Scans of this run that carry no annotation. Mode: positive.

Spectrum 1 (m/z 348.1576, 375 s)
[348.161, 100%], [346.139, 21%], [345.936, 9%], [328.924, 14%], [328.135, 9%], [323.222, 15%], [322.187, 10%], [320.868, 9%], [312.926, 9%], [295.856, 9%], [284.122, 12%], [264.054, 10%], [255.004, 10%], [246.089, 23%], [245.094, 11%], [227.058, 8%], [188.127, 9%], [172.982, 9%], [151.073, 8%], [137.097, 10%], [125.055, 11%], [105.031, 9%]

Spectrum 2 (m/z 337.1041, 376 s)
[337.104, 100%], [335.222, 16%], [312.931, 13%], [283.996, 7%], [280.124, 6%], [265.131, 6%], [245.080, 8%], [232.111, 7%], [230.936, 6%], [224.918, 6%], [221.911, 8%], [221.095, 5%], [199.146, 7%], [197.000, 7%], [186.103, 8%], [179.054, 6%], [175.990, 9%], [175.109, 6%], [171.048, 6%], [147.116, 9%], [143.083, 6%], [125.013, 5%]

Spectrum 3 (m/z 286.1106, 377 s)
[286.108, 100%], [275.081, 3%], [272.085, 4%], [271.082, 35%], [270.920, 2%], [270.076, 8%], [256.059, 3%], [243.088, 3%], [242.079, 7%], [241.075, 6%], [228.067, 3%], [227.054, 2%], [214.084, 2%], [208.208, 1%], [200.073, 2%], [199.064, 2%]

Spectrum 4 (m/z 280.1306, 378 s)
[280.133, 100%], [269.185, 4%], [252.222, 5%], [240.277, 3%], [235.112, 2%], [235.003, 3%], [233.930, 2%], [220.053, 2%], [210.092, 3%], [201.047, 3%], [192.087, 3%], [186.025, 4%], [177.167, 4%], [167.086, 2%], [159.035, 2%], [107.963, 3%], [107.049, 3%], [93.064, 4%]

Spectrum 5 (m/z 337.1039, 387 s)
[337.106, 100%], [327.035, 9%], [316.181, 8%], [312.934, 10%], [279.967, 8%], [258.055, 6%], [255.209, 5%], [242.900, 13%], [236.864, 6%], [229.088, 6%], [225.084, 8%], [222.945, 6%], [215.002, 7%], [212.117, 5%], [195.064, 6%], [181.071, 6%], [179.060, 6%], [174.016, 6%], [161.133, 6%], [157.090, 10%], [137.066, 8%], [91.107, 8%]

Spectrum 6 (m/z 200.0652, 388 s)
[195.051, 29%], [191.063, 51%], [186.051, 92%], [185.059, 43%], [185.039, 41%], [183.075, 65%], [181.979, 33%], [181.154, 31%], [177.049, 100%], [176.973, 30%], [176.949, 29%], [176.053, 41%], [176.012, 29%], [175.965, 33%], [168.032, 43%], [158.959, 35%], [157.999, 69%], [157.099, 36%], [156.949, 30%], [148.028, 31%], [128.068, 28%], [127.012, 35%]

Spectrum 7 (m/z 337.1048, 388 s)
[337.105, 100%], [335.226, 13%], [335.088, 8%], [327.154, 4%], [318.197, 5%], [316.164, 6%], [287.082, 4%], [285.034, 7%], [277.035, 8%], [275.945, 7%], [269.926, 8%], [237.021, 5%], [236.043, 7%], [235.166, 5%], [219.180, 5%], [218.076, 5%], [218.052, 5%], [187.137, 5%], [176.026, 11%], [171.034, 5%], [165.891, 5%], [161.021, 4%]

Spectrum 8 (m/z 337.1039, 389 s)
[337.105, 100%], [312.922, 8%], [302.239, 9%], [299.115, 8%], [296.041, 7%], [292.917, 12%], [275.010, 8%], [274.935, 15%], [272.923, 8%], [241.124, 10%], [235.048, 9%], [230.085, 8%], [219.101, 11%], [217.196, 7%], [199.118, 7%], [195.053, 10%], [175.109, 7%], [171.040, 7%], [170.128, 17%], [145.118, 7%], [126.969, 8%], [105.063, 8%]

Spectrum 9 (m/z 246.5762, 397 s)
[235.067, 12%], [233.065, 12%], [229.081, 23%], [221.927, 14%], [221.152, 14%], [219.066, 24%], [213.092, 12%], [211.028, 23%], [209.010, 11%], [196.937, 13%], [194.027, 12%], [193.232, 14%], [190.031, 11%], [189.056, 100%], [183.082, 11%], [176.055, 14%], [175.036, 20%], [159.041, 12%], [132.046, 15%], [131.044, 35%], [131.006, 12%], [124.094, 15%]

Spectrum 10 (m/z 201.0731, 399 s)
[201.074, 60%], [199.074, 10%], [192.066, 10%], [187.063, 62%], [187.027, 11%], [186.091, 11%], [186.045, 12%], [178.056, 100%], [177.034, 12%], [176.981, 15%], [174.093, 9%], [174.064, 12%], [173.098, 10%], [169.051, 42%], [164.970, 8%], [158.967, 22%], [145.061, 13%], [140.965, 12%], [128.953, 9%], [124.971, 18%], [114.971, 8%], [107.121, 10%]

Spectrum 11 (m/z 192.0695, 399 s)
[190.069, 42%], [189.126, 4%], [189.062, 11%], [188.067, 8%], [187.063, 49%], [184.193, 7%], [179.061, 4%], [178.219, 8%], [178.055, 100%], [176.086, 6%], [170.027, 6%], [169.053, 17%], [163.037, 9%], [159.080, 4%], [155.085, 5%], [150.059, 7%], [148.038, 5%], [140.029, 6%], [139.038, 13%], [128.021, 5%], [114.026, 8%]

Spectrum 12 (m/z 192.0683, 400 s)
[192.068, 8%], [190.072, 14%], [187.063, 60%], [186.980, 4%], [186.067, 4%], [182.031, 5%], [178.057, 100%], [176.036, 5%], [173.065, 6%], [169.051, 8%], [156.089, 4%], [150.025, 5%], [140.976, 5%], [134.989, 4%]

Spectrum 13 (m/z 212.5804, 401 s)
[201.073, 17%], [200.054, 100%], [195.113, 11%], [192.052, 17%], [190.965, 10%], [187.058, 10%], [180.063, 10%], [178.054, 10%], [167.009, 10%], [164.964, 14%], [150.960, 10%], [148.936, 11%], [148.041, 12%], [146.960, 14%], [139.018, 10%], [133.036, 10%], [131.051, 10%], [125.985, 20%], [116.967, 16%], [114.971, 24%], [98.989, 16%], [84.960, 15%]

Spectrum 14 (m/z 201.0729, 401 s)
[194.991, 17%], [192.068, 24%], [189.774, 11%], [188.068, 12%], [187.060, 43%], [185.961, 10%], [185.031, 18%], [178.058, 100%], [176.978, 24%], [173.996, 12%], [169.051, 14%], [159.046, 16%], [158.074, 9%], [157.089, 9%], [157.052, 14%], [156.094, 9%], [149.036, 9%], [148.052, 9%], [143.052, 14%], [138.965, 9%], [131.053, 12%], [88.075, 16%]

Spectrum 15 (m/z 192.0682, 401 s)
[192.064, 7%], [190.065, 18%], [189.771, 5%], [187.062, 72%], [183.050, 6%], [181.062, 5%], [180.953, 7%], [178.057, 100%], [175.036, 5%], [170.043, 5%], [169.054, 11%], [159.079, 5%], [157.064, 5%], [156.044, 7%], [149.035, 6%], [148.047, 12%], [142.037, 4%], [140.029, 8%], [135.079, 6%], [134.103, 5%], [123.028, 10%], [85.924, 5%]

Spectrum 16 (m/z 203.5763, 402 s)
[202.073, 5%], [201.074, 55%], [201.033, 5%], [194.062, 10%], [192.063, 13%], [190.068, 17%], [190.035, 8%], [187.065, 40%], [185.061, 5%], [181.065, 6%], [180.055, 5%], [179.060, 14%], [178.232, 6%], [178.058, 100%], [169.054, 19%], [158.040, 7%], [151.050, 5%], [149.033, 6%], [148.043, 6%], [141.975, 5%], [140.030, 7%], [140.015, 6%]

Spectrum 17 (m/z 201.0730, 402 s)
[201.074, 100%], [195.992, 14%], [195.057, 13%], [194.050, 12%], [192.069, 16%], [191.044, 11%], [190.062, 13%], [180.986, 18%], [180.051, 15%], [178.055, 43%], [177.881, 15%], [176.976, 52%], [169.046, 17%], [166.076, 16%], [165.067, 11%], [161.032, 13%], [158.961, 13%], [156.976, 13%], [135.979, 17%], [131.088, 11%], [128.948, 19%], [102.091, 14%]

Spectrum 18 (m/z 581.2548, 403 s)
[581.257, 100%], [579.253, 22%], [578.256, 2%], [511.335, 2%], [466.707, 2%], [435.194, 2%], [413.267, 2%], [405.854, 2%], [401.288, 2%], [396.165, 2%], [395.166, 4%], [370.834, 2%], [356.190, 2%], [355.132, 3%], [338.110, 3%], [337.103, 10%], [269.082, 2%], [255.083, 2%], [227.132, 2%], [209.077, 3%], [151.074, 2%], [141.000, 2%]

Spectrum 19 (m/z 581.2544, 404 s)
[581.258, 100%], [579.256, 63%], [578.192, 3%], [547.589, 4%], [547.252, 3%], [526.712, 4%], [477.203, 4%], [455.207, 4%], [441.184, 3%], [436.340, 3%], [395.167, 6%], [361.243, 3%], [345.024, 3%], [338.948, 3%], [338.105, 4%], [337.100, 7%], [325.127, 3%], [288.147, 4%], [206.096, 3%], [169.082, 3%], [151.075, 3%], [133.971, 4%]

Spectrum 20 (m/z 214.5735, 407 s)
[213.050, 6%], [212.070, 100%], [208.088, 4%], [203.891, 5%], [203.062, 60%], [203.018, 6%], [194.060, 15%], [185.135, 5%], [184.042, 5%], [182.042, 12%], [181.092, 4%], [175.058, 7%], [175.039, 8%], [162.009, 4%], [158.037, 5%], [119.064, 5%], [84.958, 4%]

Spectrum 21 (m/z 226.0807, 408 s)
[224.073, 23%], [221.080, 21%], [215.074, 49%], [214.781, 12%], [214.066, 15%], [213.058, 9%], [212.070, 100%], [205.072, 9%], [203.064, 62%], [198.937, 11%], [192.043, 15%], [187.040, 21%], [185.049, 11%], [178.992, 9%], [176.042, 9%], [175.037, 31%], [163.029, 10%], [157.058, 10%], [145.071, 15%], [142.026, 12%], [129.080, 11%], [126.966, 10%]

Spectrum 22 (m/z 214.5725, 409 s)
[213.071, 9%], [212.070, 100%], [211.957, 8%], [209.010, 8%], [203.064, 35%], [201.951, 10%], [199.015, 8%], [194.064, 16%], [193.936, 8%], [193.099, 14%], [193.008, 7%], [186.088, 11%], [185.044, 10%], [184.038, 14%], [183.028, 8%], [182.036, 19%], [181.980, 9%], [181.096, 12%], [179.042, 9%], [175.030, 9%], [171.067, 7%], [106.964, 8%]

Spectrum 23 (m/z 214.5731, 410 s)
[212.074, 40%], [212.039, 22%], [203.064, 100%], [198.228, 17%], [198.056, 19%], [194.061, 17%], [193.060, 92%], [186.004, 15%], [185.061, 15%], [185.031, 15%], [179.039, 19%], [173.149, 18%], [170.044, 37%], [162.010, 31%], [143.999, 88%], [142.038, 17%], [132.029, 17%], [115.051, 18%], [97.067, 17%], [85.102, 15%], [84.959, 43%], [84.942, 14%]

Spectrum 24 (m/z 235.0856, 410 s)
[231.071, 19%], [229.994, 16%], [226.087, 48%], [225.010, 22%], [224.781, 17%], [224.064, 29%], [222.994, 20%], [218.777, 32%], [217.062, 19%], [212.073, 72%], [210.951, 15%], [204.052, 24%], [203.063, 100%], [201.920, 16%], [198.920, 16%], [184.040, 19%], [176.036, 13%], [170.958, 13%], [167.018, 23%], [164.062, 22%], [145.098, 16%], [138.034, 20%]

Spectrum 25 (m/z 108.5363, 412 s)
[98.512, 100%], [98.488, 11%], [97.515, 27%], [96.010, 8%], [95.511, 11%], [95.012, 10%]

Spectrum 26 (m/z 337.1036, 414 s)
[337.104, 100%], [335.128, 28%], [332.198, 9%], [308.906, 9%], [297.895, 6%], [286.899, 6%], [272.898, 8%], [264.137, 11%], [250.134, 8%], [244.138, 10%], [243.237, 7%], [235.075, 7%], [227.113, 10%], [218.077, 7%], [207.094, 6%], [198.111, 6%], [191.029, 7%], [190.940, 8%], [162.995, 6%], [146.067, 10%], [130.999, 7%], [97.989, 6%]

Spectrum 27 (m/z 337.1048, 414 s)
[337.103, 100%], [335.119, 16%], [322.357, 7%], [316.170, 6%], [315.199, 8%], [306.081, 8%], [301.901, 7%], [294.934, 15%], [292.824, 8%], [288.894, 8%], [287.072, 7%], [282.762, 8%], [279.882, 9%], [272.887, 6%], [258.947, 8%], [243.080, 6%], [229.920, 8%], [176.051, 6%], [147.115, 7%], [144.084, 13%], [142.169, 7%], [89.086, 11%]

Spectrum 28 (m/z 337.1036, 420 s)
[337.108, 100%], [334.861, 4%], [318.220, 4%], [317.258, 5%], [314.699, 4%], [312.930, 9%], [312.188, 7%], [294.918, 4%], [291.093, 5%], [290.894, 6%], [288.889, 5%], [285.928, 5%], [277.121, 4%], [271.878, 5%], [268.953, 5%], [244.188, 5%], [241.093, 5%], [222.119, 5%], [221.079, 4%], [174.941, 4%], [173.135, 6%], [113.057, 4%]

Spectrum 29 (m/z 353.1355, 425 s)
[335.359, 18%], [326.097, 9%], [299.906, 10%], [297.097, 11%], [291.896, 8%], [280.065, 15%], [275.906, 10%], [257.077, 13%], [232.933, 12%], [218.121, 56%], [205.088, 31%], [201.093, 8%], [159.080, 8%], [159.027, 9%], [158.925, 9%], [152.074, 21%], [152.009, 8%], [143.080, 13%], [134.060, 100%], [134.037, 15%], [121.031, 19%], [116.048, 16%]

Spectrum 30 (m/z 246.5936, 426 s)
[240.938, 53%], [231.092, 40%], [230.091, 42%], [229.081, 33%], [228.073, 32%], [221.133, 32%], [221.107, 54%], [214.055, 63%], [209.947, 49%], [203.946, 32%], [199.080, 35%], [189.050, 100%], [188.041, 40%], [187.050, 67%], [173.010, 37%], [159.051, 44%], [154.963, 46%], [149.013, 37%], [131.976, 39%], [131.050, 77%], [128.983, 46%], [112.050, 42%]

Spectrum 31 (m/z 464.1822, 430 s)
[464.183, 100%], [462.178, 5%], [434.684, 3%], [430.095, 3%], [424.113, 4%], [419.443, 4%], [400.007, 3%], [396.842, 3%], [370.887, 7%], [356.260, 4%], [329.132, 4%], [316.223, 4%], [303.819, 3%], [299.895, 3%], [266.083, 20%], [265.084, 61%], [255.017, 3%], [222.091, 15%], [222.052, 3%], [209.986, 4%], [161.133, 3%], [107.086, 4%]

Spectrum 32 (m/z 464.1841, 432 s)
[464.185, 100%], [461.169, 4%], [435.056, 3%], [425.929, 4%], [403.853, 4%], [399.860, 4%], [381.198, 6%], [368.890, 5%], [330.385, 4%], [323.139, 3%], [307.070, 4%], [306.110, 4%], [288.009, 4%], [267.089, 4%], [266.084, 7%], [265.083, 67%], [265.031, 5%], [222.084, 6%], [193.086, 3%], [188.076, 3%], [95.088, 3%], [85.066, 3%]

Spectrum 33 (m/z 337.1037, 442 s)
[337.103, 100%], [332.372, 7%], [325.182, 8%], [323.688, 45%], [323.127, 7%], [314.687, 23%], [309.132, 7%], [295.164, 8%], [260.131, 12%], [251.135, 9%], [251.041, 10%], [248.122, 7%], [247.075, 7%], [235.067, 7%], [215.142, 7%], [199.149, 7%], [195.052, 20%], [177.044, 12%], [157.101, 7%], [149.126, 8%], [147.114, 7%], [103.077, 8%]

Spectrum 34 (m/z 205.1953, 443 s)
[205.199, 100%], [190.058, 7%], [175.041, 11%], [174.036, 8%], [170.045, 6%], [169.024, 6%], [168.919, 7%], [162.004, 6%], [149.926, 16%], [149.132, 13%], [144.987, 7%], [135.120, 8%], [134.104, 11%], [123.112, 6%], [122.967, 6%], [121.100, 6%], [109.098, 6%], [97.102, 9%], [95.084, 7%], [93.068, 11%], [84.958, 8%], [81.070, 13%]

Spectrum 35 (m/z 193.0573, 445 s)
[193.056, 82%], [186.956, 64%], [182.043, 88%], [180.981, 73%], [175.150, 100%], [171.047, 67%], [171.014, 79%], [168.930, 52%], [167.989, 85%], [167.081, 42%], [161.035, 100%], [152.087, 61%], [152.034, 79%], [151.073, 64%], [136.042, 73%], [135.040, 52%], [133.043, 94%], [89.060, 42%]

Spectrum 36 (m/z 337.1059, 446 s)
[337.104, 100%], [324.199, 18%], [316.199, 15%], [315.087, 14%], [314.687, 39%], [314.188, 20%], [312.928, 17%], [297.119, 15%], [293.166, 12%], [280.144, 15%], [255.107, 14%], [247.881, 13%], [240.081, 11%], [233.066, 12%], [217.124, 19%], [216.176, 11%], [216.133, 12%], [213.158, 14%], [190.060, 11%], [177.039, 20%], [122.104, 11%], [95.085, 11%]

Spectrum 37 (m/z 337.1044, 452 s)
[337.102, 100%], [335.128, 57%], [335.086, 10%], [316.153, 12%], [314.695, 14%], [306.068, 10%], [302.207, 11%], [299.929, 15%], [299.898, 10%], [294.976, 10%], [281.967, 12%], [273.201, 13%], [267.912, 12%], [265.167, 11%], [248.153, 11%], [236.131, 10%], [219.172, 10%], [159.122, 10%], [157.098, 10%], [145.098, 11%], [119.084, 10%], [88.948, 10%]

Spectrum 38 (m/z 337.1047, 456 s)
[337.107, 100%], [329.883, 10%], [318.970, 10%], [316.194, 10%], [315.694, 11%], [315.187, 16%], [315.103, 16%], [295.907, 11%], [295.154, 17%], [294.919, 10%], [292.893, 13%], [287.166, 15%], [278.029, 9%], [272.883, 11%], [262.168, 12%], [261.272, 14%], [242.077, 14%], [221.919, 10%], [166.066, 13%], [153.027, 15%], [121.103, 10%], [109.063, 12%]

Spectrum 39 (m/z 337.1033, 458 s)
[337.101, 100%], [335.255, 7%], [335.124, 21%], [327.104, 7%], [326.910, 7%], [315.173, 7%], [312.934, 14%], [309.893, 7%], [307.908, 6%], [298.987, 9%], [294.861, 7%], [291.897, 8%], [269.988, 13%], [268.892, 7%], [254.856, 7%], [253.051, 8%], [217.061, 7%], [215.880, 7%], [213.077, 6%], [213.053, 9%], [187.035, 6%], [179.176, 7%]

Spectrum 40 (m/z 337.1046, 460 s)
[337.103, 100%], [335.149, 8%], [335.126, 8%], [330.925, 8%], [315.207, 10%], [312.941, 9%], [310.906, 8%], [304.893, 12%], [297.159, 9%], [290.909, 7%], [287.799, 9%], [283.068, 11%], [273.161, 17%], [271.914, 7%], [269.193, 8%], [260.888, 9%], [219.144, 9%], [219.033, 8%], [217.151, 8%], [213.059, 9%], [175.026, 8%], [134.066, 7%]

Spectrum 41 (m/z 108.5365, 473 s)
[98.512, 100%], [97.515, 6%], [87.004, 30%]

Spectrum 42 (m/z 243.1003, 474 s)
[243.098, 100%], [232.937, 18%], [230.927, 21%], [229.087, 27%], [223.037, 21%], [218.987, 19%], [218.074, 17%], [213.980, 57%], [190.960, 19%], [189.056, 71%], [187.012, 17%], [185.084, 16%], [172.949, 40%], [172.892, 24%], [162.006, 16%], [158.916, 23%], [154.940, 31%], [136.929, 62%], [131.053, 19%], [125.985, 34%], [89.963, 21%], [84.955, 17%]

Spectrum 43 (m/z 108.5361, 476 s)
[101.010, 38%], [95.030, 29%], [87.005, 100%]

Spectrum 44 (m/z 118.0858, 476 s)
[118.085, 100%], [77.017, 12%]

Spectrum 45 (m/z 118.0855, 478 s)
[118.119, 8%], [118.086, 100%], [117.957, 9%], [116.971, 7%]

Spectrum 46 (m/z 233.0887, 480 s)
[231.087, 38%], [228.085, 20%], [227.066, 13%], [224.081, 17%], [222.081, 61%], [221.151, 15%], [220.067, 14%], [219.077, 98%], [218.069, 22%], [217.046, 13%], [213.759, 19%], [210.074, 100%], [204.044, 21%], [195.053, 29%], [191.808, 22%], [191.051, 13%], [189.071, 21%], [189.032, 13%], [182.048, 15%], [178.039, 21%], [156.083, 13%], [155.087, 19%]

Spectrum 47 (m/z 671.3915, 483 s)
[485.185, 11%], [350.144, 18%], [349.141, 100%], [347.246, 5%], [346.243, 32%], [345.240, 64%], [244.176, 6%], [243.171, 20%], [203.179, 6%], [163.148, 10%], [125.057, 9%], [81.031, 7%]

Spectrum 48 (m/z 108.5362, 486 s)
[98.512, 100%], [97.517, 8%], [87.003, 28%]

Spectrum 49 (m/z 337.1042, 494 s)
[337.103, 100%], [335.190, 8%], [334.077, 6%], [325.058, 9%], [318.147, 8%], [318.030, 10%], [309.873, 11%], [308.918, 7%], [308.085, 8%], [305.909, 9%], [303.689, 8%], [296.898, 7%], [295.191, 7%], [294.107, 6%], [229.086, 8%], [227.962, 12%], [223.766, 14%], [208.965, 8%], [203.177, 8%], [139.084, 7%], [107.084, 7%], [105.027, 8%]

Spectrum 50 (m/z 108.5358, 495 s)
[96.010, 100%], [86.005, 25%], [77.011, 19%]

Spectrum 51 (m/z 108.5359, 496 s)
[99.009, 23%], [96.008, 100%], [87.004, 66%], [86.025, 26%]

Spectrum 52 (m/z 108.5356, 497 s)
[107.019, 52%], [105.014, 49%], [104.035, 33%], [98.010, 52%], [97.992, 38%], [97.010, 34%], [96.009, 51%], [95.011, 39%], [87.005, 100%], [86.008, 38%]

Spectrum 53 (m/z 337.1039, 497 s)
[337.102, 100%], [326.911, 9%], [316.127, 9%], [315.107, 18%], [314.387, 9%], [314.190, 13%], [314.148, 9%], [308.903, 11%], [308.383, 12%], [303.692, 9%], [300.885, 8%], [299.901, 18%], [281.071, 12%], [255.220, 10%], [244.105, 10%], [240.135, 8%], [233.157, 9%], [224.071, 12%], [208.108, 8%], [195.051, 9%], [185.102, 9%], [116.005, 8%]

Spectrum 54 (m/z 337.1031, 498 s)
[337.107, 100%], [316.924, 6%], [315.102, 13%], [314.886, 6%], [313.200, 5%], [312.939, 12%], [309.912, 11%], [309.379, 8%], [307.908, 8%], [294.681, 12%], [287.117, 7%], [282.896, 9%], [281.078, 7%], [280.109, 4%], [278.895, 6%], [276.878, 12%], [274.899, 7%], [271.928, 7%], [251.913, 7%], [229.089, 8%], [163.144, 7%]

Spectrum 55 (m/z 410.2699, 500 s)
[410.268, 100%], [388.891, 6%], [381.899, 2%], [378.377, 2%], [372.877, 3%], [370.886, 3%], [367.156, 3%], [352.880, 3%], [350.160, 2%], [349.130, 3%], [343.673, 3%], [301.066, 4%], [291.893, 2%], [248.124, 3%], [230.098, 3%], [203.165, 3%], [180.064, 26%], [177.044, 2%], [164.073, 3%], [152.062, 2%], [121.029, 7%], [86.018, 3%]

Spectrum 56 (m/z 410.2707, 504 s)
[410.268, 100%], [398.845, 11%], [390.875, 13%], [388.895, 9%], [376.869, 8%], [376.383, 7%], [370.872, 16%], [340.911, 14%], [336.091, 11%], [333.244, 7%], [332.087, 8%], [324.176, 12%], [314.850, 8%], [311.184, 8%], [285.052, 10%], [265.063, 11%], [222.008, 10%], [180.066, 31%], [180.045, 14%], [121.027, 10%], [96.079, 9%], [86.020, 7%]

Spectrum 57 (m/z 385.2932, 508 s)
[385.296, 100%], [383.265, 8%], [382.081, 20%], [379.057, 11%], [368.877, 8%], [361.237, 8%], [360.862, 12%], [357.061, 9%], [345.225, 18%], [343.222, 10%], [339.983, 10%], [327.360, 14%], [323.871, 12%], [311.048, 11%], [292.177, 9%], [261.913, 12%], [254.872, 9%], [229.075, 8%], [228.084, 9%], [205.192, 11%], [178.899, 12%], [163.148, 13%]

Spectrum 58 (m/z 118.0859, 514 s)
[118.084, 100%], [78.985, 8%]

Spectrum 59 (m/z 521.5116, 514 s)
[508.618, 13%], [507.999, 10%], [507.535, 13%], [507.495, 100%], [498.495, 20%], [474.958, 13%], [472.810, 12%], [455.776, 13%], [454.811, 12%], [433.020, 10%], [425.806, 12%], [419.172, 12%], [397.851, 13%], [392.289, 11%], [386.476, 22%], [332.855, 13%], [322.871, 12%], [314.885, 13%], [296.816, 11%], [246.923, 10%], [213.064, 11%], [140.053, 11%]

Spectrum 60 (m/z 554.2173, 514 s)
[554.216, 100%], [540.500, 3%], [536.219, 4%], [486.872, 4%], [460.262, 3%], [413.171, 3%], [340.114, 3%], [339.114, 3%], [338.101, 22%], [338.057, 3%], [311.110, 5%], [310.107, 37%], [294.076, 3%], [286.920, 3%], [286.066, 6%], [270.930, 3%], [268.054, 3%], [250.161, 4%], [239.035, 4%], [233.101, 4%], [229.056, 3%], [154.065, 3%]

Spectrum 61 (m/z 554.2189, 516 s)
[554.224, 100%], [543.750, 13%], [536.204, 13%], [528.024, 15%], [527.810, 12%], [470.803, 13%], [459.822, 12%], [445.161, 14%], [410.829, 13%], [381.847, 12%], [381.382, 13%], [374.658, 15%], [357.223, 14%], [356.115, 13%], [339.104, 18%], [338.105, 37%], [310.108, 71%], [299.934, 14%], [296.137, 13%], [286.073, 36%], [256.047, 13%], [189.056, 14%]

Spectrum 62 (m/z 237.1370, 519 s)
[224.989, 5%], [223.128, 10%], [218.109, 5%], [215.123, 13%], [214.239, 6%], [214.123, 100%], [214.094, 12%], [205.118, 19%], [204.949, 5%], [188.078, 6%], [165.007, 7%], [163.103, 6%], [161.065, 5%], [160.058, 9%], [148.006, 5%], [146.996, 5%], [130.989, 7%], [128.984, 18%], [128.960, 5%], [110.977, 10%], [109.101, 8%], [81.073, 6%]

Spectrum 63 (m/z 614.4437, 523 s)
[614.441, 100%], [572.922, 4%], [559.304, 5%], [537.373, 5%], [535.936, 4%], [528.321, 5%], [510.822, 4%], [495.439, 5%], [435.327, 5%], [380.859, 4%], [353.210, 4%], [343.854, 4%], [296.250, 4%], [295.240, 9%], [283.239, 4%], [213.168, 6%], [199.968, 5%], [187.148, 6%], [143.090, 4%], [142.093, 4%], [135.116, 7%], [128.107, 5%]

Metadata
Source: Citrus sinensis
MS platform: maXis 4G
Preparation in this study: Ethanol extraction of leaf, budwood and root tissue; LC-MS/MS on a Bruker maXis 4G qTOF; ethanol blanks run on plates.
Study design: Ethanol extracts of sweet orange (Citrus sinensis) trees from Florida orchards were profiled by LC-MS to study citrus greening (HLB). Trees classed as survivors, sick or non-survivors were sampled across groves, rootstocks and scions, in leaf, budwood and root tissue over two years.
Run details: strain: Hamlin scion; extract: ethanol; material: Roots
Study: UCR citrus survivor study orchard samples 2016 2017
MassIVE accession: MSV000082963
